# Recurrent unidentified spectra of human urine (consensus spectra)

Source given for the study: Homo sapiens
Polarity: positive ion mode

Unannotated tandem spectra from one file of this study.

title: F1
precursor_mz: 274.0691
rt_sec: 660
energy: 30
ions:
  98.021: 51
  105.070: 193
  109.065: 39
  121.029: 38
  130.066: 25
  137.120: 51
  144.045: 58
  145.028: 37
  177.055: 86
  180.081: 97
  181.089: 229
  194.013: 53
  194.974: 27
  195.978: 37
  196.112: 999
  199.037: 31
  208.029: 47
  216.982: 58
  227.998: 57
  228.055: 39
  228.102: 165
  234.008: 42
  235.046: 31
  251.001: 25
  252.018: 68
  256.097: 68
  256.134: 30
  274.071: 94

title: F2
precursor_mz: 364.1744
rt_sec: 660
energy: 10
ions:
  170.154: 28
  188.070: 25
  188.164: 36
  276.158: 801
  298.311: 16
  301.948: 17
  304.734: 17
  364.174: 999

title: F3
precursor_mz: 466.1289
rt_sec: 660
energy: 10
ions:
  100.973: 19
  103.109: 17
  104.115: 11
  130.032: 19
  142.086: 11
  172.900: 13
  174.046: 23
  178.000: 18
  211.271: 21
  241.213: 18
  251.283: 19
  285.055: 115
  290.103: 23
  332.035: 30
  346.003: 18
  350.054: 40
  406.021: 89
  425.038: 99
  448.124: 20
  466.129: 999

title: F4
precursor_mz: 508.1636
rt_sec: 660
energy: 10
ions:
  83.908: 58
  90.861: 33
  99.082: 60
  101.113: 34
  109.112: 59
  154.069: 266
  156.178: 34
  158.126: 60
  162.008: 41
  163.008: 59
  178.225: 81
  181.063: 58
  223.906: 44
  254.122: 63
  295.794: 62
  311.001: 58
  347.761: 52
  398.145: 146
  474.190: 65
  508.164: 999

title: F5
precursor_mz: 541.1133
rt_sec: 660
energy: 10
ions:
  86.114: 17
  96.934: 26
  133.838: 30
  141.162: 21
  154.945: 31
  160.870: 26
  177.055: 32
  183.812: 30
  192.101: 19
  208.900: 29
  240.029: 28
  355.716: 26
  445.370: 34
  466.083: 41
  467.231: 30
  541.114: 999

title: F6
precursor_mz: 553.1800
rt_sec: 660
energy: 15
ions:
  288.085: 999

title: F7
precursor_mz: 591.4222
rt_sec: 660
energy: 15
ions:
  50.996: 22
  56.891: 19
  58.019: 31
  130.050: 33
  133.827: 34
  158.880: 20
  166.912: 34
  170.038: 36
  276.158: 165
  296.956: 29
  399.399: 34
  455.278: 35
  548.234: 34
  550.120: 35
  591.421: 999

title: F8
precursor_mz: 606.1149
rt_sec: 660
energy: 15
ions:
  53.965: 25
  117.926: 22
  167.909: 23
  174.883: 22
  177.055: 58
  288.788: 22
  294.028: 37
  295.048: 27
  350.019: 46
  351.040: 34
  410.040: 126
  411.060: 83
  417.098: 26
  429.070: 23
  430.082: 999
  430.115: 56
  448.091: 29
  480.935: 21

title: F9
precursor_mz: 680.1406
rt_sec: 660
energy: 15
ions:
  145.828: 25
  150.113: 25
  177.055: 30
  178.227: 58
  220.057: 21
  242.308: 25
  267.787: 24
  274.069: 34
  415.072: 25
  429.062: 162
  479.306: 31
  484.982: 120
  485.087: 999
  489.651: 25
  489.695: 25
  490.890: 30
  502.993: 62
  503.099: 32
  549.079: 21
  572.890: 25

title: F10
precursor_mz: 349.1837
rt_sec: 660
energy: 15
ions:
  349.184: 999

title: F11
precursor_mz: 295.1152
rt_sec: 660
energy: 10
ions:
  150.078: 861
  295.115: 999

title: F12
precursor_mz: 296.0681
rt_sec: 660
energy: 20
ions:
  78.079: 10
  86.060: 28
  178.789: 16
  181.105: 23
  200.895: 20
  205.999: 16
  208.014: 151
  232.928: 35
  244.886: 50
  250.039: 35
  252.040: 301
  253.206: 18
  268.050: 22
  272.866: 30
  272.881: 85
  290.876: 19
  294.051: 20
  294.084: 18
  296.067: 999

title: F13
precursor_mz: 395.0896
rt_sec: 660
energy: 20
ions:
  148.112: 25
  178.227: 31
  219.064: 35
  219.100: 373
  233.025: 75
  249.043: 29
  264.068: 65
  278.995: 48
  292.062: 999
  306.989: 24
  309.113: 73
  310.073: 420
  314.996: 28
  333.004: 24
  335.093: 82
  343.840: 21
  353.103: 87

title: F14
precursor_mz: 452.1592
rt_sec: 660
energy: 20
ions:
  69.936: 25
  145.122: 37
  159.112: 55
  178.228: 57
  181.086: 35
  199.097: 37
  231.167: 32
  241.089: 72
  259.100: 933
  276.085: 48
  276.126: 999
  276.160: 61
  285.123: 75
  313.118: 259
  317.195: 46
  319.111: 55
  329.095: 67
  347.106: 251
  359.379: 34
  369.086: 152
  387.095: 53
  410.979: 37
  411.096: 85
  429.108: 42
  434.139: 130
  438.966: 34
  447.116: 67
  452.157: 278

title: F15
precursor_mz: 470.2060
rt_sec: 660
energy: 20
ions:
  169.061: 90
  302.151: 999
  303.159: 126
  355.071: 25
  408.206: 21
  447.080: 24
  465.092: 23
  470.207: 45

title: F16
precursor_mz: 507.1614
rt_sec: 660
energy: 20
ions:
  55.077: 27
  137.875: 49
  166.206: 44
  200.244: 47
  203.039: 46
  225.178: 40
  309.112: 162
  314.732: 43
  335.092: 694
  353.102: 921
  400.834: 42
  420.994: 47
  433.387: 46
  470.039: 49
  489.156: 199
  507.165: 999

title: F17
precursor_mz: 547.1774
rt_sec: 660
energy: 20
ions:
  76.022: 50
  99.865: 45
  126.023: 28
  162.894: 51
  182.190: 29
  182.985: 45
  221.980: 51
  240.174: 32
  243.770: 47
  382.302: 53
  415.135: 999
  451.263: 49
  460.426: 49
  539.398: 56
  547.178: 865

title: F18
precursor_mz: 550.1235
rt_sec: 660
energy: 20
ions:
  111.128: 21
  211.029: 28
  229.038: 185
  247.049: 64
  271.049: 46
  306.231: 20
  307.050: 26
  327.039: 71
  336.039: 55
  374.091: 999
  387.061: 137
  392.102: 254
  491.841: 20
  510.190: 20
  550.123: 281

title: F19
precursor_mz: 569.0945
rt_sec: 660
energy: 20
ions:
  52.049: 54
  56.022: 37
  56.994: 28
  77.918: 55
  164.071: 54
  243.043: 46
  278.011: 62
  281.010: 60
  309.005: 56
  393.062: 999
  397.021: 203
  412.032: 57
  413.721: 56
  415.032: 214
  441.098: 47
  465.206: 41
  500.322: 51
  507.984: 54
  517.992: 62
  522.815: 46
  548.076: 53
  569.096: 76

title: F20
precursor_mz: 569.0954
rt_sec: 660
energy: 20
ions:
  56.025: 21
  74.989: 36
  149.948: 28
  165.966: 33
  179.914: 36
  200.202: 37
  230.008: 39
  241.144: 36
  281.009: 88
  309.006: 57
  311.021: 42
  392.064: 46
  393.062: 999
  394.022: 58
  397.022: 164
  415.031: 173
  460.241: 39
  492.975: 43
  569.095: 91

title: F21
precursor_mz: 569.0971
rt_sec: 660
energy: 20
ions:
  95.856: 43
  124.062: 56
  139.984: 65
  255.114: 36
  272.283: 37
  281.011: 69
  288.042: 63
  290.980: 56
  345.674: 71
  372.739: 55
  392.064: 88
  393.063: 999
  397.022: 108
  415.033: 208
  443.512: 43
  516.272: 78
  548.840: 67
  569.099: 136

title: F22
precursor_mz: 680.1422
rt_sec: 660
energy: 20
ions:
  66.032: 26
  118.840: 51
  176.109: 39
  177.055: 88
  178.878: 26
  188.802: 50
  234.042: 33
  259.940: 50
  274.069: 53
  395.697: 40
  410.056: 157
  429.061: 154
  436.448: 45
  482.844: 33
  484.981: 226
  485.087: 999
  502.991: 160
  509.961: 30
  604.420: 46
  605.572: 60
  641.860: 43
  650.859: 40
  651.468: 46

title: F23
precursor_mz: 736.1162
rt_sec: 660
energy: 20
ions:
  149.896: 31
  164.071: 44
  280.012: 42
  281.010: 153
  293.010: 40
  294.989: 32
  299.021: 62
  309.004: 79
  311.020: 108
  313.000: 30
  327.015: 39
  335.020: 44
  339.015: 33
  369.024: 42
  379.010: 81
  383.054: 83
  384.051: 300
  385.070: 44
  396.023: 89
  397.021: 999
  402.061: 70
  414.033: 51
  415.032: 457
  433.039: 33
  444.073: 36
  560.085: 371
  578.091: 34
  672.376: 31

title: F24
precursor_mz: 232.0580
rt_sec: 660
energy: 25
ions:
  55.933: 107
  56.964: 83
  69.069: 475
  84.044: 138
  86.096: 936
  88.038: 71
  100.039: 257
  101.023: 285
  101.041: 108
  110.059: 115
  122.026: 177
  127.057: 116
  130.049: 276
  132.101: 92
  135.044: 70
  151.991: 245
  152.070: 999
  168.102: 247
  173.063: 116
  182.002: 477
  185.096: 87
  186.112: 160
  190.987: 57
  206.998: 125
  209.013: 947
  210.006: 195
  226.893: 61
  232.058: 233

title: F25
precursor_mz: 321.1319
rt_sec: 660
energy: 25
ions:
  79.101: 26
  98.985: 44
  123.082: 38
  163.028: 41
  176.966: 29
  184.975: 47
  189.044: 173
  204.784: 29
  207.054: 137
  207.993: 31
  213.006: 32
  215.060: 53
  233.070: 502
  236.022: 139
  237.092: 41
  241.046: 188
  251.081: 122
  254.033: 49
  255.102: 46
  259.074: 40
  259.087: 41
  259.254: 28
  273.114: 29
  277.098: 611
  281.989: 29
  285.124: 25
  298.062: 51
  321.133: 999

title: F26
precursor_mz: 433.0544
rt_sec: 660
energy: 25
ions:
  61.040: 57
  121.029: 156
  179.071: 66
  196.061: 39
  217.001: 60
  219.990: 128
  230.032: 33
  238.001: 693
  256.012: 999
  257.079: 39
  257.093: 44
  257.118: 90
  274.022: 343
  288.072: 34
  295.023: 58
  313.033: 379
  314.032: 56
  330.026: 35
  331.044: 49
  332.044: 72
  348.020: 34
  358.022: 458
  359.035: 244
  376.034: 409
  387.030: 479
  405.041: 135
  415.025: 71
  433.060: 110

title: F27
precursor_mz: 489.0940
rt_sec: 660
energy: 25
ions:
  70.065: 51
  86.097: 39
  121.029: 47
  130.050: 43
  145.029: 40
  177.055: 250
  178.058: 39
  215.997: 95
  234.008: 225
  240.024: 51
  242.070: 41
  252.018: 434
  252.892: 39
  256.011: 58
  260.060: 120
  270.029: 143
  304.050: 45
  309.040: 118
  311.956: 44
  312.037: 83
  322.061: 42
  354.028: 190
  372.040: 192
  386.964: 44
  414.049: 51
  429.061: 999
  432.059: 53
  461.350: 44

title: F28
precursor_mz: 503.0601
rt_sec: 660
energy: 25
ions:
  121.029: 45
  145.029: 83
  177.055: 999
  208.097: 42
  234.078: 27
  251.980: 170
  252.087: 40
  252.978: 42
  269.991: 507
  276.092: 33
  282.027: 34
  303.860: 31
  308.008: 32
  327.016: 55
  327.122: 31
  345.083: 30
  384.039: 119
  401.454: 34
  419.226: 27
  428.029: 215
  457.056: 87
  459.072: 60
  477.518: 33
  495.578: 31
  503.061: 173

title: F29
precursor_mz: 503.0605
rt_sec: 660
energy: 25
ions:
  120.122: 31
  130.072: 32
  131.139: 38
  145.029: 35
  156.893: 28
  177.055: 999
  190.087: 33
  190.809: 29
  208.098: 48
  213.123: 30
  251.981: 153
  252.089: 30
  269.991: 621
  274.956: 28
  280.697: 29
  282.029: 37
  299.768: 26
  308.008: 33
  313.206: 34
  327.016: 55
  384.039: 172
  395.953: 34
  400.941: 48
  415.081: 45
  428.028: 164
  457.054: 47

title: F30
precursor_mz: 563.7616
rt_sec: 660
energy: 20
ions:
  60.891: 35
  70.065: 999
  92.088: 38
  114.066: 42
  117.940: 38
  139.162: 39
  144.837: 37
  145.898: 37
  178.226: 63
  211.108: 56
  268.129: 269
  293.121: 37
  325.151: 85
  329.294: 39
  365.182: 56
  388.069: 48
  388.107: 38
  401.690: 37
  430.109: 38
  430.201: 111
  438.200: 47
  450.217: 92
  478.728: 50
  479.232: 38
  506.741: 41
  520.010: 41
  535.251: 45
  536.255: 43

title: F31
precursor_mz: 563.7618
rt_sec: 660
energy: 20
ions:
  70.065: 999
  128.099: 22
  191.912: 39
  228.097: 45
  268.129: 417
  271.235: 43
  301.271: 46
  325.152: 167
  328.015: 26
  350.655: 47
  401.691: 116
  429.106: 74
  430.202: 127
  430.703: 65
  438.199: 95
  442.487: 43
  450.217: 54
  450.353: 39
  458.713: 77
  465.845: 46
  478.726: 79
  479.228: 68
  506.738: 51
  507.243: 48
  526.635: 53
  535.250: 125

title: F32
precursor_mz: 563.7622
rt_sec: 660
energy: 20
ions:
  70.065: 999
  71.068: 46
  89.893: 39
  211.108: 51
  230.829: 49
  255.903: 44
  267.276: 44
  268.130: 282
  268.282: 44
  281.205: 39
  291.358: 41
  299.081: 47
  325.151: 133
  363.378: 48
  387.095: 49
  387.161: 42
  401.691: 115
  418.191: 40
  429.105: 118
  430.201: 198
  430.703: 54
  438.199: 88
  450.217: 141
  458.713: 57
  479.229: 57
  515.238: 59
  535.252: 113
  563.762: 98

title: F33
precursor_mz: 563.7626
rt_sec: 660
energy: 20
ions:
  70.065: 999
  171.077: 46
  182.215: 33
  183.077: 28
  211.108: 57
  228.098: 33
  252.156: 35
  268.129: 291
  324.879: 33
  325.151: 106
  326.155: 37
  365.182: 39
  401.690: 99
  413.301: 34
  430.202: 118
  430.703: 51
  438.199: 83
  450.217: 82
  458.711: 80
  463.718: 33
  478.729: 55
  486.728: 39
  515.236: 67
  535.252: 102
  554.759: 36
  563.761: 63

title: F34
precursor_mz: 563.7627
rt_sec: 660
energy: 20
ions:
  64.976: 37
  70.065: 999
  178.214: 37
  211.108: 48
  213.038: 37
  242.059: 34
  251.102: 37
  268.129: 314
  269.133: 39
  325.151: 140
  387.098: 39
  401.689: 96
  402.190: 34
  422.205: 42
  429.104: 35
  430.201: 117
  430.703: 38
  431.117: 34
  433.230: 34
  438.198: 98
  450.217: 42
  458.414: 35
  458.713: 83
  478.727: 94
  479.230: 43
  507.242: 44
  515.236: 69
  535.252: 54

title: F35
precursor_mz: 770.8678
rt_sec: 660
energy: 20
ions:
  70.065: 311
  75.903: 51
  219.097: 150
  235.831: 53
  268.129: 175
  300.155: 118
  316.150: 999
  317.153: 87
  319.127: 62
  328.303: 54
  338.890: 57
  367.197: 84
  373.171: 53
  424.219: 547
  425.223: 93
  461.349: 53
  466.901: 55
  486.219: 181
  494.425: 55
  521.273: 191
  535.253: 68
  583.269: 85
  584.274: 64
  590.470: 57
  665.601: 55
  691.338: 66
  718.287: 50
  756.193: 51

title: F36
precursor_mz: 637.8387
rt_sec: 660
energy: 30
ions:
  60.044: 200
  72.080: 882
  86.096: 696
  87.055: 53
  117.065: 107
  133.060: 552
  141.102: 126
  145.060: 254
  159.112: 331
  185.164: 244
  187.071: 84
  187.107: 128
  201.123: 47
  204.098: 131
  213.159: 135
  214.082: 890
  226.118: 100
  229.118: 157
  232.092: 999
  233.096: 61
  246.144: 210
  268.129: 94
  285.155: 542
  300.155: 61
  303.166: 339
  313.150: 863
  331.161: 400
  588.345: 46

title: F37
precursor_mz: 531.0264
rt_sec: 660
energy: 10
ions:
  58.089: 25
  104.115: 17
  115.873: 22
  135.017: 24
  153.888: 26
  209.223: 14
  228.955: 23
  358.965: 28
  469.127: 30
  513.258: 27
  531.026: 999

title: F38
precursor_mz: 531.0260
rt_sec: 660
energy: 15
ions:
  62.966: 38
  69.985: 35
  85.016: 39
  94.904: 21
  106.128: 33
  160.017: 20
  196.095: 33
  207.236: 35
  305.160: 45
  460.790: 40
  531.026: 999

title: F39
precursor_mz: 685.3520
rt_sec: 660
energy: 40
ions:
  52.895: 29
  123.963: 25
  144.044: 55
  184.141: 28
  221.797: 31
  236.257: 28
  254.878: 30
  297.194: 30
  325.191: 999
  365.293: 25
  365.846: 27
  565.569: 25
  604.976: 29

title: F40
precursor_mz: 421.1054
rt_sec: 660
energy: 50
ions:
  56.964: 52
  62.981: 131
  85.028: 117
  103.984: 67
  107.007: 76
  118.971: 112
  142.969: 224
  147.002: 55
  151.033: 49
  162.997: 55
  186.995: 237
  191.029: 114
  195.060: 84
  205.005: 52
  207.023: 143
  231.021: 408
  235.055: 97
  249.032: 394
  251.050: 200
  275.047: 999
  279.081: 173
  295.076: 232
  297.092: 856
  298.095: 64
  319.073: 166
  323.107: 357
  353.118: 59
  421.106: 360

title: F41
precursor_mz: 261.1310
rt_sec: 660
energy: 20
ions:
  261.131: 999

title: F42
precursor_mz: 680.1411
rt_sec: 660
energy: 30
ions:
  177.055: 290
  234.008: 209
  252.018: 444
  270.030: 117
  290.035: 67
  308.045: 320
  326.056: 377
  349.836: 64
  354.029: 134
  363.915: 68
  364.960: 210
  365.067: 300
  372.040: 147
  381.004: 63
  382.970: 577
  383.077: 97
  383.970: 149
  397.104: 77
  401.979: 77
  410.055: 999
  410.087: 75
  428.065: 704
  429.060: 136
  446.075: 83
  484.983: 165
  485.087: 314
  489.413: 65
  502.993: 111

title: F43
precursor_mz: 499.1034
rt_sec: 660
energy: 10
ions:
  52.002: 7
  56.026: 6
  163.090: 7
  196.060: 8
  258.992: 8
  283.908: 7
  304.050: 34
  322.060: 40
  336.691: 7
  361.071: 8
  363.050: 21
  372.807: 9
  390.148: 6
  424.067: 9
  481.091: 47
  499.103: 999

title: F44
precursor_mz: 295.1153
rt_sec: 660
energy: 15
ions:
  150.078: 999
  295.115: 266

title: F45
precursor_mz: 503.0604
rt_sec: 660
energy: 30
ions:
  145.029: 61
  149.045: 33
  167.055: 26
  177.055: 999
  179.996: 27
  208.097: 37
  226.002: 41
  229.039: 23
  251.981: 134
  269.991: 505
  281.052: 29
  282.028: 25
  284.009: 22
  299.063: 73
  308.007: 26
  327.016: 30
  338.981: 27
  356.044: 20
  356.953: 22
  384.037: 123
  388.949: 21
  390.775: 26
  400.938: 22
  428.031: 28
  445.023: 20
  451.235: 25
  457.213: 22
  464.326: 23

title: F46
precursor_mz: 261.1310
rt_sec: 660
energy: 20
ions:
  261.131: 999

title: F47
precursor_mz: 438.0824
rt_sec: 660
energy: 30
ions:
  126.971: 49
  144.981: 73
  159.008: 86
  162.991: 53
  187.003: 680
  205.013: 321
  214.997: 255
  233.008: 421
  238.039: 126
  238.998: 63
  248.023: 72
  257.009: 122
  262.038: 190
  266.033: 96
  277.015: 98
  280.047: 167
  280.062: 57
  281.009: 368
  290.034: 710
  292.049: 62
  293.010: 108
  299.020: 108
  308.044: 999
  316.049: 49
  317.010: 45
  318.029: 150
  326.055: 70
  336.039: 400

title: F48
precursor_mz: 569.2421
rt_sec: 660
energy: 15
ions:
  393.210: 418
  408.023: 10
  569.242: 999

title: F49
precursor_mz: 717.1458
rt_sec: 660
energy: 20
ions:
  290.034: 122
  308.044: 180
  318.029: 244
  322.060: 55
  330.998: 23
  336.039: 817
  350.055: 116
  354.050: 71
  360.039: 33
  378.050: 999
  383.092: 44
  396.061: 442
  414.072: 156
  425.103: 110
  438.071: 111
  453.098: 38
  481.093: 81
  494.061: 62
  541.113: 798
  554.083: 166
  559.124: 280

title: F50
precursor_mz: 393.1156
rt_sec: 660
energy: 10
ions:
  393.115: 999

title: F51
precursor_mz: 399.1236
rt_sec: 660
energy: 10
ions:
  223.060: 6
  223.094: 6
  279.143: 7
  309.154: 11
  355.159: 41
  399.124: 999
